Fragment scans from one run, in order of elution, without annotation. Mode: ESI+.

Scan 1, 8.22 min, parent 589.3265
BIG PEAKS [over 30%]	504.3010; 531.3185; 570.6339; 571.4629
MID-SIZE PEAKS [10 to 30%]	528.2737; 529.3168; 530.3252; 553.4080; 572.5370
SMALL PEAKS [up to 10%]	505.0774

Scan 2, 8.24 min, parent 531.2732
BIG PEAKS [over 30%]	119.0248; 132.9765; 235.1075; 243.0307; 307.0608; 397.1581; 411.1488; 471.2243
MID-SIZE PEAKS [10 to 30%]	279.0219; 472.2696

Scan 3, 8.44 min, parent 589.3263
BIG PEAKS [over 30%]	119.0856; 164.9207; 184.0738; 489.2958
MID-SIZE PEAKS [10 to 30%]	128.9538; 186.0070; 211.0005; 266.0954; 309.2013; 351.3247

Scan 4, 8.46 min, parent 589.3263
BIG PEAKS [over 30%]	531.2499; 571.4212
MID-SIZE PEAKS [10 to 30%]	528.1201; 529.2652; 530.3026; 553.3085; 570.4016
SMALL PEAKS [up to 10%]	489.2724; 503.4688; 504.4831

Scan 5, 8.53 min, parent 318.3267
BIG PEAKS [over 30%]	316.7806
MID-SIZE PEAKS [10 to 30%]	299.4684

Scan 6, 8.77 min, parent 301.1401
BIG PEAKS [over 30%]	301.1442
SMALL PEAKS [up to 10%]	245.0785; 273.2981; 283.2825

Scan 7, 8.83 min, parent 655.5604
BIG PEAKS [over 30%]	301.2109; 375.1831
MID-SIZE PEAKS [10 to 30%]	573.4155
SMALL PEAKS [up to 10%]	104.9920; 301.1455; 373.1630; 374.1900; 377.1974; 377.2408; 393.1933

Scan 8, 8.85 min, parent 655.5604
BIG PEAKS [over 30%]	301.2364; 375.1954; 573.4450
MID-SIZE PEAKS [10 to 30%]	373.1572; 374.1091; 377.1344; 595.3121; 597.2508; 599.2812; 637.5325

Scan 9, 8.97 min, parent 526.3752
BIG PEAKS [over 30%]	507.3863
MID-SIZE PEAKS [10 to 30%]	184.1315; 508.2177
SMALL PEAKS [up to 10%]	185.0717; 186.0889

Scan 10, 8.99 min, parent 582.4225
BIG PEAKS [over 30%]	104.1067; 184.0735; 283.2633; 322.2097; 524.3697
MID-SIZE PEAKS [10 to 30%]	321.2046; 526.2609
SMALL PEAKS [up to 10%]	359.6984; 430.7333; 506.3542

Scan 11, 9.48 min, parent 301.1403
BIG PEAKS [over 30%]	240.2227
MID-SIZE PEAKS [10 to 30%]	271.2957; 282.2461; 283.2143
SMALL PEAKS [up to 10%]	91.0993; 227.2893; 245.2063; 272.2043; 273.2194; 284.2207

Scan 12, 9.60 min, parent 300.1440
BIG PEAKS [over 30%]	272.1536; 282.2336; 283.1896
MID-SIZE PEAKS [10 to 30%]	225.0307; 240.0925
SMALL PEAKS [up to 10%]	199.0023; 211.2517; 255.3073; 258.0860; 264.3161

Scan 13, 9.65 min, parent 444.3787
BIG PEAKS [over 30%]	185.1536; 325.3286
MID-SIZE PEAKS [10 to 30%]	122.1198; 128.9532; 145.1036; 217.9787; 270.2793; 300.1448; 324.3259; 416.3142

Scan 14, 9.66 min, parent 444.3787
BIG PEAKS [over 30%]	325.3177; 362.8438; 384.2387; 386.2855; 416.4113; 425.4743; 426.3552; 427.2987; 444.3835
MID-SIZE PEAKS [10 to 30%]	423.1810

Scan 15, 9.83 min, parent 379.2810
BIG PEAKS [over 30%]	320.9511; 361.1799
MID-SIZE PEAKS [10 to 30%]	245.2070; 261.0094; 287.2186; 294.0666; 296.9274; 319.1831; 347.2075; 362.1385

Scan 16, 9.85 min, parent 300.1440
BIG PEAKS [over 30%]	282.2645
MID-SIZE PEAKS [10 to 30%]	272.2965; 283.1644
SMALL PEAKS [up to 10%]	168.0393; 176.1825; 214.8990; 225.2680; 244.2608; 255.2450; 258.1402

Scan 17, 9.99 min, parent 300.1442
BIG PEAKS [over 30%]	282.2758
MID-SIZE PEAKS [10 to 30%]	240.0954; 264.9823; 268.3160; 283.2010
SMALL PEAKS [up to 10%]	88.0923; 213.1714; 246.2527; 256.1318; 259.1050

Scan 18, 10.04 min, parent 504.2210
BIG PEAKS [over 30%]	443.2227
MID-SIZE PEAKS [10 to 30%]	174.1279; 226.2522; 461.2237; 461.2766
SMALL PEAKS [up to 10%]	183.9586; 233.1548; 264.2692; 265.2719; 467.3885

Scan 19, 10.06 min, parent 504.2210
BIG PEAKS [over 30%]	443.1914; 486.3546; 487.1697
MID-SIZE PEAKS [10 to 30%]	425.3562; 455.0487; 461.1925; 485.3818
SMALL PEAKS [up to 10%]	419.0121; 467.4802; 495.9128

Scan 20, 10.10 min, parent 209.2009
BIG PEAKS [over 30%]	149.0138; 167.0532; 191.0513
MID-SIZE PEAKS [10 to 30%]	139.1504; 182.1618
SMALL PEAKS [up to 10%]	153.1809; 165.1314; 173.2107

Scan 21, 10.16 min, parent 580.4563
BIG PEAKS [over 30%]	265.0830
MID-SIZE PEAKS [10 to 30%]	237.1154; 321.1635; 524.3453; 561.4529; 562.4600
SMALL PEAKS [up to 10%]	221.0580; 270.2684; 304.3112; 523.2603

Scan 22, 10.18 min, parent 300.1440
BIG PEAKS [over 30%]	282.2146
MID-SIZE PEAKS [10 to 30%]	116.1264; 226.1572; 240.0789; 242.1117; 254.0649; 258.3049; 283.1794
SMALL PEAKS [up to 10%]	243.1915; 270.3133

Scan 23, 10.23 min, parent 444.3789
BIG PEAKS [over 30%]	185.2336
MID-SIZE PEAKS [10 to 30%]	270.2886; 324.3636; 325.2974; 358.9833; 426.2405; 427.3230
SMALL PEAKS [up to 10%]	363.0043; 384.0449; 386.2150

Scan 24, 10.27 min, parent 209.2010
BIG PEAKS [over 30%]	149.0356; 167.0380; 191.0372
MID-SIZE PEAKS [10 to 30%]	139.1305
SMALL PEAKS [up to 10%]	100.1352; 163.1605; 164.8846; 173.1709

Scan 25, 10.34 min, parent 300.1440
BIG PEAKS [over 30%]	282.2628; 300.1471
MID-SIZE PEAKS [10 to 30%]	240.0879; 272.2624
SMALL PEAKS [up to 10%]	93.1170; 116.0992; 199.0136; 241.0356; 264.3033; 265.2045

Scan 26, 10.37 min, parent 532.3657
BIG PEAKS [over 30%]	119.0852; 396.2885; 513.4307
MID-SIZE PEAKS [10 to 30%]	277.2149; 305.2470; 319.2613; 340.2260; 389.3425; 495.4238; 514.4284

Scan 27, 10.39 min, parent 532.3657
BIG PEAKS [over 30%]	396.2900; 495.4580; 513.4875; 514.5159; 515.4547
MID-SIZE PEAKS [10 to 30%]	389.4083; 447.1102; 472.3830; 473.4533; 496.4830

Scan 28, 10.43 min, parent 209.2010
BIG PEAKS [over 30%]	148.9976; 166.9861; 191.0051
MID-SIZE PEAKS [10 to 30%]	182.2248
SMALL PEAKS [up to 10%]	100.0714; 125.1605; 153.1288; 173.1479; 177.1744

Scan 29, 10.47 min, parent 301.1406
BIG PEAKS [over 30%]	245.2039; 272.2765; 283.2481
MID-SIZE PEAKS [10 to 30%]	171.0747; 229.1386; 243.1786; 255.1267; 256.2932; 265.7175; 273.3064

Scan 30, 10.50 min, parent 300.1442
BIG PEAKS [over 30%]	240.0553; 254.2056; 283.2515
MID-SIZE PEAKS [10 to 30%]	154.0937; 186.1195; 199.1168; 214.8179; 226.1796; 265.1135; 281.2419

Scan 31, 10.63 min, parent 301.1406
BIG PEAKS [over 30%]	268.3122; 269.2373
MID-SIZE PEAKS [10 to 30%]	283.1363
SMALL PEAKS [up to 10%]	203.1247; 240.2626; 241.1394; 245.1892; 272.2815; 282.2624; 284.1370

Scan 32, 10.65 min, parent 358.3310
BIG PEAKS [over 30%]	298.3177; 358.3287
MID-SIZE PEAKS [10 to 30%]	87.0278
SMALL PEAKS [up to 10%]	284.3485; 300.1025; 312.3661; 339.3085; 340.4183; 341.3423

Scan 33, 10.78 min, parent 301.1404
BIG PEAKS [over 30%]	245.0864; 268.3006; 283.2613
MID-SIZE PEAKS [10 to 30%]	242.2815; 243.2466; 269.2485; 282.1722
SMALL PEAKS [up to 10%]	203.2101; 215.2174; 278.0312

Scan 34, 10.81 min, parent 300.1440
BIG PEAKS [over 30%]	240.1237; 243.9957; 259.3223; 268.2842; 282.2339; 283.2652
MID-SIZE PEAKS [10 to 30%]	181.9936; 240.8700; 245.1758; 254.2988

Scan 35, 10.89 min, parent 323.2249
BIG PEAKS [over 30%]	305.2126
MID-SIZE PEAKS [10 to 30%]	281.2424; 287.1853; 306.0907
SMALL PEAKS [up to 10%]	207.1834; 249.2119; 263.2445; 277.1442; 295.0436; 304.2247

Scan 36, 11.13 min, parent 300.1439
BIG PEAKS [over 30%]	240.0697; 254.2620; 272.2858; 282.2878; 283.2578
MID-SIZE PEAKS [10 to 30%]	90.1253; 199.1913; 213.2082; 240.9188; 281.2650

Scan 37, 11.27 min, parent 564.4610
BIG PEAKS [over 30%]	270.2763; 546.5038
MID-SIZE PEAKS [10 to 30%]	321.2076; 547.3839
SMALL PEAKS [up to 10%]	271.2422; 322.1643; 479.2120; 506.4442; 507.3913; 545.6462

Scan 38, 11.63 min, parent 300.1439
BIG PEAKS [over 30%]	163.0169; 168.0515; 212.2081; 215.0374; 220.1333; 229.2069; 240.0548; 242.1118; 270.0934; 281.2665

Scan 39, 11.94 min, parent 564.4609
BIG PEAKS [over 30%]	270.3204; 546.4717
MID-SIZE PEAKS [10 to 30%]	321.2183
SMALL PEAKS [up to 10%]	265.2155; 271.0856; 288.3048; 382.2830; 547.3904

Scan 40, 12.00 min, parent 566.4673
BIG PEAKS [over 30%]	270.2798; 271.2829; 566.4692
MID-SIZE PEAKS [10 to 30%]	321.2068; 322.2102; 547.4571
SMALL PEAKS [up to 10%]	272.2862; 323.2128; 548.4601; 564.4617

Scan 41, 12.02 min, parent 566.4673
BIG PEAKS [over 30%]	270.7125; 547.5327
MID-SIZE PEAKS [10 to 30%]	322.3838
SMALL PEAKS [up to 10%]	548.5102

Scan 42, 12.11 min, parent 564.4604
BIG PEAKS [over 30%]	270.2826; 546.4340
MID-SIZE PEAKS [10 to 30%]	321.1938
SMALL PEAKS [up to 10%]	265.1910; 271.0691; 288.2749; 382.2291; 547.4169

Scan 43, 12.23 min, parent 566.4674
BIG PEAKS [over 30%]	270.2674; 271.2419; 322.1980; 547.4402
MID-SIZE PEAKS [10 to 30%]	272.2595; 321.1842; 383.2521; 548.4185
SMALL PEAKS [up to 10%]	323.2097; 382.1957

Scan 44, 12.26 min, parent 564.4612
BIG PEAKS [over 30%]	270.2674; 321.2041; 546.4371
SMALL PEAKS [up to 10%]	265.1380; 382.2156; 547.3817

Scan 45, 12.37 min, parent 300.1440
BIG PEAKS [over 30%]	240.0413; 272.3113; 282.2231
MID-SIZE PEAKS [10 to 30%]	106.1098; 182.8412; 201.2028; 245.1010; 253.2477; 255.1939; 270.2099

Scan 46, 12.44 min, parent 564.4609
BIG PEAKS [over 30%]	270.3068; 564.4555
MID-SIZE PEAKS [10 to 30%]	321.1968; 546.4430
SMALL PEAKS [up to 10%]	265.1731; 271.0302; 382.2552; 508.4031; 547.4822

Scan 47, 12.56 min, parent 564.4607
BIG PEAKS [over 30%]	270.2404; 321.1779; 546.4243
SMALL PEAKS [up to 10%]	265.1008; 271.2304; 382.2016; 547.4045

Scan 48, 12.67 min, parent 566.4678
BIG PEAKS [over 30%]	270.2791; 271.2825; 566.4684
MID-SIZE PEAKS [10 to 30%]	321.2062; 322.2095; 547.4561
SMALL PEAKS [up to 10%]	272.2859; 383.2620; 509.4013; 548.4583

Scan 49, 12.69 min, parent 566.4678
BIG PEAKS [over 30%]	270.2697; 271.2645; 481.3206; 547.4444
MID-SIZE PEAKS [10 to 30%]	272.2968; 321.1348; 322.1641; 509.3230; 510.4489; 548.3994

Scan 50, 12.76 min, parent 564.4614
BIG PEAKS [over 30%]	270.2321; 546.4492; 547.3132
MID-SIZE PEAKS [10 to 30%]	321.2169; 508.4066; 518.5150
SMALL PEAKS [up to 10%]	271.1823; 479.0643; 506.2003; 545.5256

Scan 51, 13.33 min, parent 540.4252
BIG PEAKS [over 30%]	270.2632
MID-SIZE PEAKS [10 to 30%]	297.2456; 523.4171
SMALL PEAKS [up to 10%]	327.2585; 455.1310; 458.3136; 480.4250; 482.2819; 494.4616; 522.3226

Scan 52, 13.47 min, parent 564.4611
BIG PEAKS [over 30%]	508.3588
MID-SIZE PEAKS [10 to 30%]	270.2670
SMALL PEAKS [up to 10%]	265.1226; 271.2411; 546.4548; 547.3121

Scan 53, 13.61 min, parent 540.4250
BIG PEAKS [over 30%]	270.2509
MID-SIZE PEAKS [10 to 30%]	297.1356
SMALL PEAKS [up to 10%]	288.2660; 327.2147; 454.9826; 522.3890; 523.3508

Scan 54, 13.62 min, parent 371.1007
BIG PEAKS [over 30%]	266.9990; 285.0096; 355.0701
MID-SIZE PEAKS [10 to 30%]	281.0512
SMALL PEAKS [up to 10%]	149.0449; 223.0627; 268.9782; 299.0618; 339.0389

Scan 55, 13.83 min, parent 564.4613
BIG PEAKS [over 30%]	270.3108
MID-SIZE PEAKS [10 to 30%]	508.4261; 546.4978
SMALL PEAKS [up to 10%]	221.1288; 265.1634; 288.3087; 321.1729

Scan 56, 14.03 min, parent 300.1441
BIG PEAKS [over 30%]	198.0658; 240.2451; 255.2428; 258.0577; 272.1431; 282.0318; 283.0986
MID-SIZE PEAKS [10 to 30%]	190.2077; 214.9719; 243.0977

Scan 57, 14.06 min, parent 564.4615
BIG PEAKS [over 30%]	270.2959; 508.4317
MID-SIZE PEAKS [10 to 30%]	507.6209; 546.4696
SMALL PEAKS [up to 10%]	237.1872; 265.1984; 271.0079; 288.3237; 509.2309; 536.4858

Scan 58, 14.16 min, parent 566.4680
BIG PEAKS [over 30%]	270.2792; 271.2824; 509.4023; 566.4684
MID-SIZE PEAKS [10 to 30%]	265.1438; 508.3966; 510.4059; 547.4557
SMALL PEAKS [up to 10%]	266.1471; 451.3246

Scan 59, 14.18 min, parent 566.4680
BIG PEAKS [over 30%]	270.2627; 271.2543; 509.3921
MID-SIZE PEAKS [10 to 30%]	508.4290; 510.3718; 547.4302
SMALL PEAKS [up to 10%]	265.1263; 266.1225; 272.2250; 548.4310

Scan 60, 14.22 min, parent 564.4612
BIG PEAKS [over 30%]	270.2436; 508.3489
MID-SIZE PEAKS [10 to 30%]	507.3499; 546.3721
SMALL PEAKS [up to 10%]	237.1198; 265.1012; 288.2292; 450.3777; 536.3950; 547.2219

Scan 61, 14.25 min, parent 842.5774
BIG PEAKS [over 30%]	183.9010; 662.3970; 702.5991; 722.5282; 757.0283; 757.8539; 782.5135; 783.5393; 784.4534; 824.6428

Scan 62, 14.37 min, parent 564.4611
BIG PEAKS [over 30%]	270.3079; 508.4396
MID-SIZE PEAKS [10 to 30%]	265.1764; 546.4501
SMALL PEAKS [up to 10%]	221.1342; 237.1595; 321.1952; 507.4430; 536.4966; 547.2569

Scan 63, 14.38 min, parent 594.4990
BIG PEAKS [over 30%]	298.3112; 299.3143; 594.5006
MID-SIZE PEAKS [10 to 30%]	321.2068; 322.2101; 575.4875
SMALL PEAKS [up to 10%]	300.3175; 323.2126; 576.4913; 592.4873

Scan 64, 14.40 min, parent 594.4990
BIG PEAKS [over 30%]	299.3257; 575.5208
MID-SIZE PEAKS [10 to 30%]	300.3055; 321.2321; 322.2163; 576.4821

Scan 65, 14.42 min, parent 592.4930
BIG PEAKS [over 30%]	298.2881; 574.4567
MID-SIZE PEAKS [10 to 30%]	321.1916
SMALL PEAKS [up to 10%]	265.1266; 299.2324; 316.3065; 575.4280

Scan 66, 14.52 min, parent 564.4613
BIG PEAKS [over 30%]	270.2246
MID-SIZE PEAKS [10 to 30%]	265.0655; 508.4019; 546.3688
SMALL PEAKS [up to 10%]	221.0774; 288.2934; 321.1078; 507.2572; 547.2917

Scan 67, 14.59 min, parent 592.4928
BIG PEAKS [over 30%]	298.3064; 574.5005
MID-SIZE PEAKS [10 to 30%]	321.1725; 575.5052
SMALL PEAKS [up to 10%]	265.2484; 299.3669; 322.1849; 382.3347; 531.3584; 534.2015

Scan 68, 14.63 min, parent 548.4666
BIG PEAKS [over 30%]	270.3310
MID-SIZE PEAKS [10 to 30%]	219.2461
SMALL PEAKS [up to 10%]	288.3234; 305.1722; 394.4131; 492.3820; 530.3925

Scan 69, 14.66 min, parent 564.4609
BIG PEAKS [over 30%]	508.4065; 546.4720
MID-SIZE PEAKS [10 to 30%]	265.1638; 507.4324
SMALL PEAKS [up to 10%]	221.1370; 237.1642; 288.2982; 382.2877; 509.1608; 536.4545

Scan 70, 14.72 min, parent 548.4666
BIG PEAKS [over 30%]	270.2726
MID-SIZE PEAKS [10 to 30%]	219.1804
SMALL PEAKS [up to 10%]	288.3293; 305.1664; 492.4244; 530.4637

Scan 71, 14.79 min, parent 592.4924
BIG PEAKS [over 30%]	298.3379; 574.5217
MID-SIZE PEAKS [10 to 30%]	321.2513
SMALL PEAKS [up to 10%]	265.1701; 299.3192; 382.2545; 575.4990

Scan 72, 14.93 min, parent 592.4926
BIG PEAKS [over 30%]	298.2950; 574.4722
MID-SIZE PEAKS [10 to 30%]	321.1888
SMALL PEAKS [up to 10%]	265.1446; 299.2669; 322.1725; 382.2354; 575.4485

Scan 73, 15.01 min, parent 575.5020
BIG PEAKS [over 30%]	239.2200; 263.1974; 319.2585; 575.4962
MID-SIZE PEAKS [10 to 30%]	163.1262; 175.1382; 245.1790; 501.4585
SMALL PEAKS [up to 10%]	149.1025; 161.1010

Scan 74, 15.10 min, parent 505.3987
BIG PEAKS [over 30%]	486.6924; 487.4844; 497.1058
MID-SIZE PEAKS [10 to 30%]	219.1151; 377.4642; 445.2830; 447.1500; 464.1936; 488.5143; 494.7758

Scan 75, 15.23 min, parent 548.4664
BIG PEAKS [over 30%]	270.2808
MID-SIZE PEAKS [10 to 30%]	219.1888; 305.1885
SMALL PEAKS [up to 10%]	270.9167; 492.4112; 530.4946

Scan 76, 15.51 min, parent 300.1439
BIG PEAKS [over 30%]	240.2048; 241.8745; 282.1958; 283.2030
MID-SIZE PEAKS [10 to 30%]	144.9447; 215.1082; 254.3118; 257.1430; 265.2851; 270.8741

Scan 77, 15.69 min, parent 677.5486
BIG PEAKS [over 30%]	184.0734
MID-SIZE PEAKS [10 to 30%]	185.0768; 186.0776
SMALL PEAKS [up to 10%]	124.9998

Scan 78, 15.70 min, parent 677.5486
BIG PEAKS [over 30%]	184.0860
MID-SIZE PEAKS [10 to 30%]	184.9153; 658.5617
SMALL PEAKS [up to 10%]	185.9828; 659.5526

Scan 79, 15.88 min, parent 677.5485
BIG PEAKS [over 30%]	184.0733
MID-SIZE PEAKS [10 to 30%]	185.0769; 186.0775
SMALL PEAKS [up to 10%]	104.1066; 124.9996

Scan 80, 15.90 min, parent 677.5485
BIG PEAKS [over 30%]	184.0255
MID-SIZE PEAKS [10 to 30%]	185.0407; 186.0433; 659.5467
SMALL PEAKS [up to 10%]	617.3673; 658.6153

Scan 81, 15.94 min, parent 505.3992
BIG PEAKS [over 30%]	487.5276; 496.9586
MID-SIZE PEAKS [10 to 30%]	393.1715; 420.8664; 444.7316; 447.2951; 469.3045; 486.4109
SMALL PEAKS [up to 10%]	445.3588; 446.3270

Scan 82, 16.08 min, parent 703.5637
BIG PEAKS [over 30%]	184.1011
MID-SIZE PEAKS [10 to 30%]	184.9464; 684.5032
SMALL PEAKS [up to 10%]	185.9573; 685.5140

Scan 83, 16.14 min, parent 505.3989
BIG PEAKS [over 30%]	487.5418; 496.8049
MID-SIZE PEAKS [10 to 30%]	393.0734; 445.3044; 447.3601; 468.9786; 486.7932; 488.4113; 497.4871
SMALL PEAKS [up to 10%]	363.2797

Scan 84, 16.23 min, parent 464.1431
BIG PEAKS [over 30%]	343.0155; 361.0258
MID-SIZE PEAKS [10 to 30%]	149.0450; 341.0190; 342.0182; 431.0862
SMALL PEAKS [up to 10%]	147.0652; 236.2363; 359.0293; 360.0281

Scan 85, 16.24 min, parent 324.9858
BIG PEAKS [over 30%]	259.1982; 267.1807; 279.1190; 280.2987; 283.1172; 289.1500; 293.3081; 306.3573; 308.1689; 310.1311

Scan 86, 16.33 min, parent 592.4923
BIG PEAKS [over 30%]	298.3124; 592.4894
MID-SIZE PEAKS [10 to 30%]	536.4536; 574.4896
SMALL PEAKS [up to 10%]	221.1091; 265.1484; 298.9609; 316.3234; 321.1978

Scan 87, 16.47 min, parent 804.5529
BIG PEAKS [over 30%]	184.0470
MID-SIZE PEAKS [10 to 30%]	744.4938; 745.4777
SMALL PEAKS [up to 10%]	221.9497; 550.4427; 620.5705; 621.4734; 703.5698; 743.4869; 804.5430

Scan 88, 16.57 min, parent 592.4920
BIG PEAKS [over 30%]	298.3020; 536.4302
MID-SIZE PEAKS [10 to 30%]	535.6353; 574.4572
SMALL PEAKS [up to 10%]	237.1467; 265.1263; 316.3123; 478.3720; 537.4607; 564.4869

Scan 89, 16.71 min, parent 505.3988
BIG PEAKS [over 30%]	487.3670; 496.8080
MID-SIZE PEAKS [10 to 30%]	445.2088; 486.4002; 488.3849; 497.4900
SMALL PEAKS [up to 10%]	281.2333; 459.4057; 461.2649; 469.4194

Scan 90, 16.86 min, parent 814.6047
BIG PEAKS [over 30%]	146.9815; 184.0734; 631.4691
MID-SIZE PEAKS [10 to 30%]	609.4896
SMALL PEAKS [up to 10%]	124.9996; 185.0753; 254.9063; 533.7811; 755.4662; 796.5780

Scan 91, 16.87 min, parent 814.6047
BIG PEAKS [over 30%]	755.4518; 756.5562
MID-SIZE PEAKS [10 to 30%]	631.4749
SMALL PEAKS [up to 10%]	183.9938; 782.6181; 796.5500; 797.7722

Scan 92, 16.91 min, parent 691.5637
BIG PEAKS [over 30%]	184.0732
MID-SIZE PEAKS [10 to 30%]	185.0768; 186.0775
SMALL PEAKS [up to 10%]	124.9997

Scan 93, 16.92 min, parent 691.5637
BIG PEAKS [over 30%]	184.0615
MID-SIZE PEAKS [10 to 30%]	185.0188; 672.5607
SMALL PEAKS [up to 10%]	186.0247; 673.5545

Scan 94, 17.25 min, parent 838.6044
BIG PEAKS [over 30%]	653.5632; 778.5643; 779.5517; 780.6030
MID-SIZE PEAKS [10 to 30%]	655.4342; 775.5524; 802.6036; 803.6604
SMALL PEAKS [up to 10%]	524.4469; 804.8218

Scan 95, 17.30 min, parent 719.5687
BIG PEAKS [over 30%]	184.0592; 595.4304
MID-SIZE PEAKS [10 to 30%]	701.5298
SMALL PEAKS [up to 10%]	573.4968

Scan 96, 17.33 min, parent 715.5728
BIG PEAKS [over 30%]	184.0121
MID-SIZE PEAKS [10 to 30%]	574.4517; 697.5187
SMALL PEAKS [up to 10%]	573.4996

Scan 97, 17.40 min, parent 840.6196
BIG PEAKS [over 30%]	782.5421
MID-SIZE PEAKS [10 to 30%]	657.2602; 781.4426; 804.5694
SMALL PEAKS [up to 10%]	502.2940; 546.4873; 655.5648; 755.8352; 778.5145; 805.6236

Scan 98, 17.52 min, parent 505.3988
BIG PEAKS [over 30%]	497.0067
MID-SIZE PEAKS [10 to 30%]	445.3277; 446.3146; 487.4756
SMALL PEAKS [up to 10%]	266.2655; 349.3061; 447.2263; 462.4846; 469.2323; 486.7569

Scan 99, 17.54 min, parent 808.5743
BIG PEAKS [over 30%]	184.0078
MID-SIZE PEAKS [10 to 30%]	184.9817; 748.4556; 749.4236
SMALL PEAKS [up to 10%]	186.0585; 504.2560; 528.1304; 624.5039; 625.4991; 790.4037

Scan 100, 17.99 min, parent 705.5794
BIG PEAKS [over 30%]	184.0937
MID-SIZE PEAKS [10 to 30%]	185.0053; 686.6077
SMALL PEAKS [up to 10%]	186.0232; 687.6071

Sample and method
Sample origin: Homo sapiens
Preparation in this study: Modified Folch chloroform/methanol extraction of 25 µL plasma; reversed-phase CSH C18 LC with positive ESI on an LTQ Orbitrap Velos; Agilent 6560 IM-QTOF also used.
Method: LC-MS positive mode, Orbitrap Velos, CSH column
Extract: modified Folch chloroform/methanol
Material: plasma
Project: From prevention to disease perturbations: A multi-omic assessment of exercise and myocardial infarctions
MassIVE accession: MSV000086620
